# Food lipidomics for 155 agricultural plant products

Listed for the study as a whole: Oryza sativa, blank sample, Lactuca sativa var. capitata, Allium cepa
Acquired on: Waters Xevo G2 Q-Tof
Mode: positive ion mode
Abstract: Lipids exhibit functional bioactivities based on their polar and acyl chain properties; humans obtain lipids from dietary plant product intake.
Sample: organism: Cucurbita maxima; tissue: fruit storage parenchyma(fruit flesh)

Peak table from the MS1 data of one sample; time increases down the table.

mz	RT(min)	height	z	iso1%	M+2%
392.2889	10.39	3.8e2	-	-	-
199.1693	10.39	3.0e2	-	-	-
760.5740	10.40	5.9e2	-	-	-
948.9119	10.40	6.0e2	-	-	-
902.8111	10.41	4.2e2	-	-	-
710.4627	10.41	3.4e2	-	-	-
149.0242	10.42	8.3e2	-	-	-
758.5556	10.42	3.8e2	-	-	-
671.4543	10.42	8.2e2	-	-	-
886.8403	10.42	8.0e2	-	-	-
338.3472	10.42	4.3e2	-	-	-
228.1993	10.42	3.6e2	-	-	-
149.9320	10.42	8.9e2	-	-	-
188.9589	10.42	8.0e2	-	-	-
912.8514	10.42	5.2e2	-	-	-
1032.9406	10.42	4.8e2	-	-	-
198.1600	10.42	2.9e2	-	-	-
949.8928	10.43	5.0e2	-	-	-
902.8298	10.43	3.7e2	-	-	-
279.1514	10.43	3.9e2	-	-	-
695.4589	10.43	3.2e2	-	-	-
991.8493	10.44	3.8e2	-	-	-
1033.9446	10.44	5.7e2	-	-	-
710.4764	10.44	4.1e2	-	-	-
922.8659	10.44	3.5e2	-	-	-
209.0798	10.44	3.3e2	-	-	-
207.1538	10.45	4.4e2	-	-	-
1033.9232	10.45	3.8e2	-	-	-
391.2725	10.45	1.2e3	-	-	-
887.8329	10.45	6.0e2	-	-	-
392.2880	10.45	4.2e2	-	-	-
912.8775	10.46	3.1e2	-	-	-
789.6481	10.46	3.0e2	-	-	-
913.8533	10.46	4.7e2	-	-	-
205.0826	10.46	3.6e2	-	-	-
712.4852	10.46	3.2e2	-	-	-
688.4846	10.46	1.2e3	-	-	-
167.0341	10.47	5.8e2	-	-	-
692.5169	10.47	2.9e2	-	-	-
987.8917	10.47	7.3e2	1	58	-
